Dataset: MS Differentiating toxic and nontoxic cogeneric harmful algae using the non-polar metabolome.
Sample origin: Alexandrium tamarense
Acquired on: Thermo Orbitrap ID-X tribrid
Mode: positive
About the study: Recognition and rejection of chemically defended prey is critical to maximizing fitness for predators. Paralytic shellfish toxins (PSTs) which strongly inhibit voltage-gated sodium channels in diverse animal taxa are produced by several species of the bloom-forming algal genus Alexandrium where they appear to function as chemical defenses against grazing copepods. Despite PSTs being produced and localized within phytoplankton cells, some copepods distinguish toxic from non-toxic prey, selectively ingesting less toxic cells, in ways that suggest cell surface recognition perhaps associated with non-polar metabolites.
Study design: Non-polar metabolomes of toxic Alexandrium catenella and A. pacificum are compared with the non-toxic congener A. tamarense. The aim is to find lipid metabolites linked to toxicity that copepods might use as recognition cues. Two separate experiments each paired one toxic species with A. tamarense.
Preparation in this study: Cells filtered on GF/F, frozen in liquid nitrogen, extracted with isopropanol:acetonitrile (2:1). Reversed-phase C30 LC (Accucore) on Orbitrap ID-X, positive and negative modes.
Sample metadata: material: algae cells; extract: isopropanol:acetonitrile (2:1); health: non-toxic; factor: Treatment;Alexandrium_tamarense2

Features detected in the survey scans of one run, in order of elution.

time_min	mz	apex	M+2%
6.36	906.718	1.4e6	-
6.36	920.734	7.2e5	-
6.37	844.702	6.9e5	-
6.37	1048.818	8.7e5	26
6.37	969.585	6.8e5	-
6.38	747.625	2.5e6	13
6.38	1034.802	1.9e6	-
6.38	964.724	1.9e6	-
6.38	992.755	9.3e5	-
6.38	830.687	7.5e5	-
6.38	760.609	6.7e5	-
6.38	976.760	5.5e5	-
6.39	906.661	3.0e6	24
6.39	1166.787	7.8e5	30
6.39	956.733	7.2e5	-
6.39	820.607	6.0e5	-
6.40	478.389	2.2e6	-
6.40	866.630	1.7e6	21
6.40	883.585	1.4e6	25
6.40	672.593	1.2e6	-
6.40	948.708	1.1e6	18
6.40	492.405	9.7e5	-
6.40	1254.866	9.2e5	39
6.40	962.723	6.1e5	-
6.41	970.580	1.2e6	-
6.41	842.687	1.1e6	-
6.41	989.561	5.9e5	-
6.42	1092.738	4.0e6	23
6.42	1054.684	2.4e6	32
6.42	1068.700	2.2e6	26
6.42	966.572	1.8e6	-
6.42	1070.823	1.3e6	27
6.42	978.718	9.3e5	-
6.42	712.609	6.0e5	-
6.42	850.656	5.9e5	-
6.42	1074.833	5.6e5	-
6.43	762.709	1.9e6	12
6.43	952.703	1.6e6	-
6.43	990.739	1.2e6	-
6.43	857.648	1.1e6	-
6.43	776.724	9.5e5	-
6.43	880.723	9.1e5	-
6.43	1060.818	8.8e5	-
6.43	788.661	8.3e5	-
6.43	1022.744	8.1e5	-
6.43	980.734	7.9e5	-
6.43	932.734	6.3e5	-
6.43	911.745	5.9e5	-
6.44	720.662	1.6e6	-
6.44	883.664	7.5e5	-
6.44	906.739	7.5e5	-
6.44	788.724	6.8e5	-
6.45	697.586	2.9e6	11
6.45	832.241	2.0e6	48
6.45	852.692	1.8e6	23
6.45	854.630	1.8e6	19
6.45	746.677	7.3e5	-
6.46	1155.047	2.6e6	28
6.46	872.698	1.8e6	18
6.46	878.708	1.8e6	-
6.46	810.625	1.7e6	-
6.46	723.601	1.7e6	-
6.46	960.786	1.6e6	-
6.46	920.698	1.4e6	-
6.46	974.802	1.1e6	21
6.46	1006.750	1.1e6	28
6.46	1028.734	1.1e6	-
6.46	852.671	1.0e6	-
6.46	924.727	8.6e5	-
6.46	1380.913	7.5e5	45
6.46	918.739	7.2e5	-
6.46	738.624	6.5e5	-
6.46	1094.754	6.2e5	-
6.46	1023.748	5.7e5	-
6.46	936.729	5.6e5	-
6.46	338.342	5.6e5	-
6.47	890.708	5.5e6	18
6.47	391.284	5.4e6	-
6.47	551.503	2.5e6	8
6.47	836.640	1.2e6	-
6.47	814.656	6.0e5	-
6.47	888.672	5.5e5	-
6.48	1181.063	4.7e6	37
6.48	640.588	1.1e6	-
6.49	313.274	2.7e6	-
6.49	946.713	1.7e6	-
6.49	896.698	1.2e6	-
6.49	922.714	3.7e6	18
6.49	596.645	2.8e6	9
6.49	736.609	2.4e6	-
6.49	1010.802	2.2e6	-
6.49	339.289	2.2e6	-
6.49	610.661	2.1e6	-
6.49	916.724	2.1e6	-
6.49	710.593	2.0e6	-
6.49	1104.063	1.6e6	35
6.49	525.488	1.4e6	-
6.49	903.691	1.4e6	-
6.49	595.530	1.4e6	-
6.49	766.635	1.1e6	-
6.49	968.754	8.1e5	-
6.49	685.499	7.7e5	-
6.49	721.577	7.7e5	-
6.49	812.619	6.3e5	-
6.49	656.563	6.1e5	-
6.50	743.559	4.5e6	15
6.50	542.514	1.1e6	-
6.50	864.671	7.9e5	-
6.51	1024.818	1.4e6	-
6.51	535.556	1.2e6	-
6.51	1338.081	1.1e6	40
6.52	902.687	2.5e6	-
6.52	648.593	2.4e6	-
6.52	1238.050	2.2e6	32
6.52	790.656	1.8e6	36
6.52	643.527	1.7e6	14
6.52	864.693	1.4e6	25
6.52	838.677	1.4e6	26
6.52	603.535	1.1e6	-
6.52	974.744	1.0e6	-
6.52	749.570	8.7e5	-
6.52	955.722	8.6e5	-
6.52	948.728	8.1e5	-
6.52	806.687	7.0e5	-
6.52	794.687	6.5e5	-
6.52	730.598	6.5e5	-
6.52	1850.438	6.3e5	-
6.52	1233.095	6.0e5	-
6.52	688.609	5.7e5	-
6.53	792.614	1.8e6	12
6.53	856.703	1.5e6	20
6.53	904.724	1.3e6	-
6.53	769.574	1.2e6	-
6.53	934.771	1.1e6	-
6.53	667.527	1.1e6	-
6.53	688.588	9.0e5	-
6.53	173.449	8.3e5	-
6.53	820.703	7.3e5	-
6.53	948.786	7.1e5	-
6.53	972.765	6.5e5	-
6.53	908.755	6.4e5	-
6.53	903.563	6.2e5	-
6.53	653.548	6.0e5	-
6.54	1254.866	3.2e6	28
6.54	895.621	1.6e6	25
6.54	876.672	1.6e6	-
6.54	881.626	7.3e5	-
6.55	918.698	1.2e6	-
6.55	681.582	5.6e5	-
6.56	844.703	6.9e5	-
6.56	879.600	6.3e5	-
6.57	1116.771	2.3e6	34
6.57	1355.806	2.0e6	34
6.57	840.671	1.7e6	-
6.57	841.675	1.4e6	-
6.57	1372.832	1.3e6	32
6.57	978.776	1.1e6	-
6.57	934.749	6.1e5	-
6.58	885.600	4.5e6	21
6.58	868.646	4.1e6	18
6.58	964.739	3.7e6	-
6.58	826.713	1.8e6	17
6.58	907.656	1.4e6	-
6.58	852.672	1.2e6	-
6.58	1004.734	9.8e5	-
6.58	762.709	7.1e5	-
6.59	892.645	2.2e6	17
6.59	675.604	1.8e6	-
6.59	726.640	1.2e6	-
6.59	701.619	9.4e5	-
6.59	750.559	7.5e5	-
6.60	804.614	4.4e6	13
6.60	856.645	2.0e6	-
6.60	1012.818	1.3e6	-
6.60	972.729	1.3e6	-
6.60	703.564	1.3e6	-
6.60	762.625	1.2e6	-
6.60	972.786	1.1e6	-
6.60	943.738	8.0e5	-
6.60	832.645	7.5e5	-
6.60	866.687	6.9e5	-
6.60	944.755	5.0e6	21
6.60	951.748	5.7e5	-
6.61	921.679	2.6e6	17
6.61	993.757	7.7e5	-
6.61	1026.833	7.5e5	-
6.61	832.703	7.4e5	-
6.62	568.530	3.0e6	-
6.62	942.739	1.6e6	-
6.62	748.567	1.6e6	-
6.63	886.713	4.9e6	18
6.63	971.695	4.1e6	24
6.63	551.503	3.4e6	-
6.63	478.389	2.7e6	-
6.63	638.608	2.0e6	-
6.63	492.405	1.7e6	-
6.63	596.561	1.6e6	-
6.63	928.760	1.4e6	-
6.63	929.764	1.4e6	-
6.63	652.624	1.0e6	-
6.63	822.682	8.5e5	-
6.63	573.486	7.3e5	-
6.65	997.711	8.4e5	-
6.66	1076.849	4.9e6	24
6.66	798.640	2.5e6	18
6.66	854.687	1.7e6	14
6.66	1020.786	1.7e6	-
6.66	1250.917	1.5e6	31
6.66	1369.821	1.5e6	40
6.66	1386.848	1.3e6	28
6.66	862.713	1.1e6	-
6.66	883.643	7.3e5	-
6.66	1200.901	7.1e5	-
6.66	914.687	5.6e5	-
6.67	878.687	5.0e6	-
6.67	1582.138	2.0e6	46
6.67	688.588	1.9e6	-
6.67	1099.709	1.3e6	22
6.67	906.776	1.1e6	21
6.67	800.604	1.0e6	-
6.67	818.630	1.0e6	-
6.67	943.743	8.5e5	-
6.67	908.725	7.4e5	-
6.67	998.744	6.0e5	-
6.67	761.641	5.8e5	-
6.67	1097.752	5.5e5	-
6.68	618.525	1.4e6	-
6.68	974.781	1.1e6	24
6.68	802.656	6.4e5	-
6.68	878.745	6.4e5	-
6.69	1120.769	2.1e6	-
6.69	898.713	1.4e6	48
6.69	910.714	8.2e5	-
6.69	794.630	6.5e5	-
6.69	858.661	6.2e5	-
6.70	391.284	5.5e6	-
6.70	894.661	5.3e6	-
6.70	966.754	4.8e6	-
6.70	910.692	4.7e6	-
6.70	976.739	4.0e6	21
6.70	934.692	3.6e6	20
6.70	906.260	3.3e6	58
6.70	598.577	3.1e6	13
6.70	948.729	2.9e6	-
6.70	887.616	2.5e6	24
6.70	990.755	2.3e6	-
6.70	911.616	2.3e6	-
6.70	371.316	2.1e6	-
6.70	806.687	1.6e6	-
6.70	932.733	1.6e6	-
6.70	740.640	1.4e6	-
6.70	904.761	1.3e6	-
6.70	928.703	1.3e6	-
6.70	766.656	1.3e6	-
6.70	872.698	9.7e5	-
6.70	842.630	6.5e5	-
6.70	948.765	6.3e5	-
6.70	939.726	5.7e5	-
6.70	980.734	5.6e5	-
6.70	458.420	5.6e5	-
6.71	954.718	1.8e6	-
6.71	994.722	1.4e6	36
6.71	698.572	6.2e5	-
6.72	806.630	3.6e6	-
6.72	1332.913	1.2e6	37
6.72	887.569	3.9e6	25
6.72	1777.355	1.5e6	-
6.72	1779.363	1.3e6	-
6.72	782.645	1.1e6	24
6.72	1026.775	8.4e5	-
6.72	1502.984	7.4e5	-
6.72	1801.355	7.4e5	-
6.72	742.598	6.2e5	-
6.73	934.711	5.5e6	-
6.73	680.703	2.0e6	-
6.73	1824.450	1.2e6	58
6.73	857.649	6.8e5	-
6.74	1118.787	4.8e6	32
6.74	593.598	4.1e6	7
6.74	1761.403	2.4e6	80
6.74	664.588	2.0e6	-
6.74	694.719	2.0e6	-
6.74	695.722	1.7e6	-
6.74	1787.419	1.5e6	102
6.74	1047.818	9.1e5	-
6.74	1289.864	6.1e5	-
6.74	1122.781	5.6e5	-
6.75	812.698	4.4e6	18
6.75	950.802	4.1e6	20
6.75	976.818	4.0e6	23
6.75	968.756	1.7e6	-
6.75	1778.359	1.6e6	-
6.75	858.718	7.9e5	-
6.76	1094.787	5.4e6	26
6.76	910.693	3.1e6	-
6.76	1382.929	3.0e6	36
6.76	1151.889	1.4e6	-
6.76	1020.738	1.1e6	-
6.76	820.703	7.9e5	-
6.76	1018.807	7.9e5	-
6.76	792.672	7.2e5	-
6.76	864.671	6.1e5	-
6.76	1039.837	5.8e5	-
6.77	932.733	4.7e6	-
6.77	903.564	3.5e6	26
6.77	911.696	3.4e6	-
6.77	887.616	2.7e6	-
6.77	804.672	1.5e6	-
6.77	1150.886	1.1e6	-
6.77	1747.288	1.0e6	85
6.77	1004.791	9.2e5	-
6.78	870.661	5.3e6	23
6.78	906.740	4.0e6	52
6.78	880.724	1.6e6	-
6.78	925.733	1.4e6	-
6.78	844.645	1.2e6	-
6.78	719.559	9.3e5	-
6.78	938.723	8.6e5	-
6.78	697.577	8.3e5	-
6.78	828.672	7.8e5	-
6.78	964.760	7.8e5	-
6.78	1006.749	7.0e5	-
6.78	951.784	6.8e5	-
6.78	778.656	6.0e5	-
6.79	900.729	4.5e6	30
6.79	992.770	4.5e6	-
6.79	1823.319	1.5e6	102
6.79	1797.303	1.5e6	-
6.79	821.649	9.8e5	-
6.79	1774.307	9.5e5	-
6.79	964.800	7.9e5	-
6.79	780.671	7.7e5	-
6.79	846.718	5.6e5	-
6.80	988.818	5.2e6	19
6.80	1002.833	3.3e6	-
6.80	1847.319	2.1e6	-
6.80	988.739	1.4e6	-
6.80	914.635	1.2e6	-
6.80	1282.898	9.4e5	-
6.80	508.545	7.1e5	-
6.80	647.459	6.7e5	-
6.80	940.796	6.4e5	-
6.81	937.631	5.2e6	-
6.81	896.677	3.4e6	-
6.81	974.744	2.7e6	-
6.81	959.687	2.4e6	-
6.81	1014.833	2.3e6	29
6.81	766.656	1.5e6	-
6.81	854.687	1.4e6	-
6.81	740.640	8.4e5	-
6.81	874.713	8.2e5	-
6.81	808.703	8.0e5	-
6.81	1853.277	7.4e5	-
6.81	1015.816	7.4e5	-
6.81	1254.866	7.3e5	-
6.81	905.684	6.5e5	-
6.82	856.703	3.2e6	-
6.82	926.745	2.7e6	22
6.82	915.748	2.7e6	-
6.82	914.745	2.6e6	-
6.82	1192.932	1.9e6	-
6.82	1000.796	1.9e6	-
6.82	1028.849	1.7e6	-
6.82	976.796	1.6e6	-
6.82	762.625	1.4e6	-
6.82	1232.964	1.2e6	-
6.82	173.448	1.2e6	-
6.82	955.700	1.0e6	-
6.82	810.640	7.9e5	-
6.82	905.764	7.2e5	-
6.82	1020.823	7.0e5	-
6.82	924.766	6.5e5	-
6.82	926.781	6.5e5	-
6.82	765.578	6.0e5	-
6.82	975.727	5.8e5	-
6.83	887.568	4.8e6	-
6.83	1170.818	3.1e6	-
6.83	1064.849	2.2e6	32
6.83	924.729	1.8e6	-
6.83	913.632	1.6e6	-
6.83	1078.865	1.5e6	46
6.83	1149.757	1.3e6	-
6.83	822.719	9.5e5	-
6.83	848.698	9.2e5	-
6.83	782.629	7.3e5	-
6.83	1014.812	7.1e5	-
6.83	836.696	6.8e5	-
6.83	1034.838	6.0e5	-
6.83	884.734	5.2e6	16
6.83	1044.771	4.6e6	28
6.83	579.535	2.0e6	-
6.83	392.288	1.7e6	-
6.83	848.734	1.4e6	-
6.83	1008.765	1.2e6	-
6.83	1006.807	1.2e6	-
6.83	738.625	9.7e5	-
6.83	912.677	7.0e5	-
6.83	668.583	6.4e5	-
6.83	1005.716	5.7e5	-
6.83	889.691	5.6e5	-
